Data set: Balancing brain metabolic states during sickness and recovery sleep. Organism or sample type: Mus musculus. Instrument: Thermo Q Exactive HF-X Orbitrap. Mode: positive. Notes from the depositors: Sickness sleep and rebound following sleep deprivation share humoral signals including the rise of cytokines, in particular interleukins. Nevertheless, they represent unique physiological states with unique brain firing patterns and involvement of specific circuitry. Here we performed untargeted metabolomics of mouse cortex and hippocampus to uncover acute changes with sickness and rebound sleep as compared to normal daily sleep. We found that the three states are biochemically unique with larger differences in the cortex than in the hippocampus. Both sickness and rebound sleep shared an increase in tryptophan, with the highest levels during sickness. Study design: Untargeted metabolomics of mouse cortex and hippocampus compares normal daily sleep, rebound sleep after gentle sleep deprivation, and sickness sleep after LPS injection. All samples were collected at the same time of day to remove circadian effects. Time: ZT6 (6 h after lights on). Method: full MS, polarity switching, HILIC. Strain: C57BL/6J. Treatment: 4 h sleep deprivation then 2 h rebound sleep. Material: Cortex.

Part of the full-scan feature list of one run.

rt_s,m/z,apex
496,174.040,1.3e6
496,193.998,1.0e6
496,90.055,7.1e5
497,263.073,3.0e6
497,203.052,1.4e6
497,298.039,6.9e5
497,169.049,5.0e5
497,223.081,4.9e5
497,203.055,3.3e5
497,365.105,3.3e5
497,384.149,3.0e5
498,290.134,3.0e6
498,212.070,9.7e5
498,97.028,6.9e5
498,187.060,6.6e5
498,198.953,6.3e5
498,302.070,4.8e5
499,74.060,4.9e6
499,102.128,1.2e6
499,199.021,6.1e5
499,382.114,3.7e5
499,233.149,3.6e5
500,177.039,3.9e6
500,265.085,2.1e6
500,360.149,8.5e5
500,194.066,8.2e5
500,215.094,5.6e5
500,95.013,5.2e5
500,168.077,4.9e5
500,361.057,4.5e5
500,574.093,3.6e5
500,387.070,3.5e5
500,161.092,3.4e5
500,622.787,2.8e5
501,118.123,2.0e6
501,213.095,1.2e6
501,484.146,7.3e5
501,84.044,6.6e5
501,304.083,3.7e5
501,480.115,3.6e5
502,148.004,2.0e6
502,296.097,1.1e6
502,124.079,4.8e5
502,300.128,4.0e5
502,304.150,3.6e5
502,331.153,2.7e5
503,107.065,5.5e6
503,78.067,2.6e6
503,124.073,2.4e6
503,245.080,1.7e6
503,773.076,1.1e6
503,523.047,8.1e5
503,85.028,6.8e5
503,495.109,6.3e5
503,398.033,6.2e5
503,346.106,4.9e5
503,121.062,4.0e5
503,127.039,3.3e5
503,284.079,3.2e5
503,127.080,2.8e5
503,106.062,2.8e5
505,198.097,4.4e6
505,241.129,2.9e6
505,212.089,1.3e6
505,212.090,1.1e6
505,620.124,4.8e5
505,141.018,4.7e5
505,250.090,4.6e5
505,163.075,4.1e5
505,463.145,4.0e5
505,212.104,3.5e5
505,145.049,3.4e5
505,139.112,3.3e5
505,301.108,3.1e5
506,124.087,3.9e6
506,124.999,6.8e5
506,276.191,6.5e5
506,120.056,5.7e5
506,247.129,4.4e5
506,386.146,2.7e5
507,751.094,2.2e6
507,212.120,9.7e5
507,88.112,4.7e5
508,442.127,9.4e5
508,689.585,8.6e5
508,697.100,8.3e5
508,159.065,4.2e5
508,157.122,4.0e5
509,191.102,5.6e6
509,634.593,9.8e5
509,768.120,9.7e5
509,814.102,7.1e5
509,174.076,5.9e5
510,126.012,3.8e6
510,876.608,1.0e6
510,938.616,6.8e5
511,258.135,2.4e6
511,876.108,2.3e6
511,258.037,1.5e6
511,252.036,1.4e6
512,108.011,5.0e6
512,258.097,5.0e6
512,98.984,4.2e6
512,393.077,2.6e6
512,518.092,1.4e6
512,378.046,1.3e6
512,140.011,6.3e5
514,688.586,1.7e6
514,259.078,1.5e6
514,445.162,1.4e6
514,813.601,1.3e6
514,125.611,5.6e5
515,126.011,4.4e6
515,127.019,3.3e6
515,261.604,3.3e6
515,361.087,3.3e6
515,259.320,3.1e6
515,256.908,2.9e6
515,233.113,1.8e6
515,240.099,1.5e6
515,469.197,1.0e6
515,126.434,8.1e5
515,199.169,7.4e5
515,71.072,5.7e5
515,65.027,3.9e5
516,515.212,4.7e6
516,283.109,2.9e6
516,86.096,2.2e6
516,126.026,2.0e6
516,126.028,2.0e6
516,174.087,1.6e6
516,259.146,1.2e6
517,126.025,4.9e6
517,280.092,1.1e6
518,336.087,3.7e6
520,215.069,3.7e6
520,186.106,1.4e6
521,132.104,5.6e6
521,132.520,1.9e6
524,131.635,1.9e6
524,65.785,1.7e6
524,65.786,1.3e6
525,131.636,4.9e6
525,343.164,3.3e6
525,87.017,1.1e6
525,239.007,1.0e6
526,132.519,5.1e6
526,479.139,4.2e6
526,264.143,3.2e6
526,115.050,2.5e6
526,94.062,2.2e6
526,87.016,1.3e6
527,136.062,5.3e6
527,87.079,2.8e6
527,72.055,2.7e6
528,695.132,3.5e6
528,349.067,2.2e6
528,115.069,1.9e6
530,559.157,6.5e5
531,261.144,3.7e6
531,255.145,2.7e6
531,113.000,7.7e5
532,83.060,5.6e6
532,110.027,1.2e6
532,308.076,1.2e6
532,516.425,5.7e5
534,213.098,3.7e6
534,308.080,3.0e6
534,189.123,2.7e6
534,308.100,2.0e6
534,519.178,1.0e6
534,170.092,6.6e5
535,615.174,5.5e6
535,120.065,2.2e6
536,233.059,4.7e6
536,77.021,4.1e6
536,309.088,3.5e6
536,77.022,3.1e6
536,162.022,2.8e6
536,291.064,2.3e6
536,428.036,1.9e6
536,245.059,1.5e6
536,73.789,1.5e6
536,142.032,1.4e6
536,100.021,1.4e6
536,73.790,8.6e5
537,147.066,2.9e6
537,524.057,2.1e6
537,84.042,1.5e6
537,130.044,1.4e6
537,290.080,1.1e6
537,147.110,1.1e6
537,84.049,8.9e5
537,236.113,5.9e5
537,76.021,4.4e5
538,130.054,3.2e6
538,147.067,2.4e6
538,147.069,2.3e6
538,147.044,1.7e6
538,130.055,1.5e6
538,130.041,1.3e6
538,308.049,1.2e6
538,95.013,6.0e5
539,84.050,1.4e6
539,166.097,8.1e5
540,147.596,1.6e6
540,112.039,1.4e6
540,454.159,1.3e6
541,131.047,3.7e6
541,146.559,1.5e6
541,358.164,1.5e6
541,85.041,8.6e5
541,130.482,7.3e5
541,473.118,4.6e5
543,330.072,4.0e6
544,169.058,2.7e6
544,147.086,2.6e6
544,130.058,1.7e6
544,172.060,7.2e5
544,213.095,6.2e5
545,149.057,3.5e6
545,85.028,2.3e6
545,367.149,1.7e6
545,131.034,1.7e6
545,136.064,1.0e6
545,346.046,5.8e5
545,90.091,5.5e5
545,147.538,4.6e5
546,104.079,4.7e6
546,360.149,3.1e6
546,212.120,5.0e5
546,199.169,5.0e5
547,490.176,3.1e6
547,105.067,2.8e6
547,365.105,1.9e6
547,425.044,1.6e6
547,190.118,1.1e6
547,295.113,1.1e6
547,89.055,7.5e5
547,127.039,6.7e5
548,213.098,4.5e6
548,170.042,1.6e6
548,86.066,1.1e6
548,537.165,4.4e5
549,128.071,3.2e6
549,82.065,2.5e6
549,68.049,2.3e6
549,195.088,4.7e5
550,80.049,4.6e6
550,104.073,3.8e6
550,315.158,3.0e6
550,104.065,1.7e6
550,104.076,1.7e6
550,104.076,1.6e6
550,86.053,1.3e6
550,256.092,1.3e6
550,207.134,1.2e6
550,104.051,9.7e5
550,104.380,6.9e5
550,103.763,6.2e5
550,768.121,5.6e5
550,89.079,3.6e5
551,86.066,1.1e6
551,446.186,1.0e6
551,427.105,8.1e5
551,148.122,5.4e5
551,180.159,3.4e5
553,184.052,5.5e6
553,326.022,4.0e6
553,206.055,2.2e6
554,104.063,3.5e6
554,395.160,1.2e6
554,156.042,1.1e6
554,463.145,4.4e5
554,156.138,4.1e5
554,338.341,4.0e5
555,125.000,4.5e6
555,104.074,1.6e6
555,176.073,1.5e6
555,146.103,8.6e5
555,146.131,7.1e5
555,183.349,4.7e5
555,470.143,4.2e5
555,249.185,3.5e5
556,279.118,4.4e6
556,423.074,1.1e6
556,314.146,5.9e5
556,310.113,5.9e5
556,104.107,5.8e5
556,241.155,4.9e5
556,184.801,4.8e5
557,184.093,4.2e6
557,399.129,1.9e6
557,158.050,8.7e5
557,265.103,7.5e5
557,245.113,3.5e5
557,331.001,3.3e5
558,144.065,5.6e6
558,176.050,4.7e6
558,184.054,4.2e6
558,176.062,2.9e6
558,351.103,2.5e6
558,158.048,1.3e6
558,158.041,9.9e5
558,159.042,6.5e5
558,119.090,5.6e5
558,263.054,5.1e5
558,358.011,4.6e5
558,168.069,3.3e5
559,134.048,3.4e6
559,134.057,3.4e6
559,238.045,3.1e6
559,89.043,2.0e6
559,198.052,2.0e6
559,455.064,1.6e6
559,175.071,1.4e6
559,98.060,1.2e6
559,116.071,1.1e6
559,516.425,8.5e5
559,242.059,8.0e5
559,134.039,7.8e5
559,111.055,7.5e5
559,427.150,6.7e5
559,646.173,6.3e5
559,327.252,5.0e5
559,149.060,4.5e5
560,98.024,4.7e6
560,138.058,1.8e6
560,439.104,1.3e6
560,345.105,8.0e5
560,453.100,7.9e5
560,194.117,7.7e5
560,294.040,7.5e5
560,106.041,6.9e5
560,164.084,6.5e5
560,88.033,6.3e5
560,106.058,6.1e5
560,99.008,5.3e5
560,263.050,4.8e5
560,446.119,4.5e5
560,90.044,3.2e5
561,70.029,3.4e6
561,251.087,3.2e6
561,135.042,1.7e6
561,214.011,1.6e6
561,373.085,1.4e6
561,193.082,1.2e6
561,162.058,9.8e5
561,157.061,9.7e5
561,320.036,8.1e5
561,92.046,5.2e5
561,166.026,4.3e5
561,405.020,4.0e5
561,149.117,3.6e5
563,176.075,4.1e6
563,210.087,2.3e6
563,79.043,1.1e6
563,176.069,8.6e5
563,181.108,8.0e5
563,176.043,7.9e5
563,175.378,7.5e5
563,176.736,7.4e5
563,314.103,4.9e5
563,134.497,4.9e5
563,168.123,4.4e5
563,340.027,4.3e5
563,157.122,4.1e5
563,111.044,3.8e5
564,176.036,4.9e6
564,134.042,3.5e6
564,118.079,2.3e6
564,252.107,8.9e5
564,275.052,7.0e5
564,134.033,6.7e5
564,323.002,6.4e5
564,309.129,6.1e5
564,355.284,5.3e5
564,285.105,4.6e5
564,398.014,4.6e5
564,165.113,4.5e5
564,209.103,3.1e5
564,476.160,3.0e5
565,134.048,3.1e6
565,228.111,8.2e5
565,488.394,5.9e5
565,150.076,5.2e5
565,198.087,5.0e5
565,241.154,4.9e5
565,123.117,4.7e5
566,171.113,5.0e6
566,184.069,1.8e6
566,190.107,1.6e6
566,168.044,1.0e6
566,247.166,6.8e5
566,212.088,5.6e5
566,310.008,5.3e5
566,265.177,5.1e5
566,195.123,4.5e5
567,176.103,2.9e6
567,164.085,7.9e5
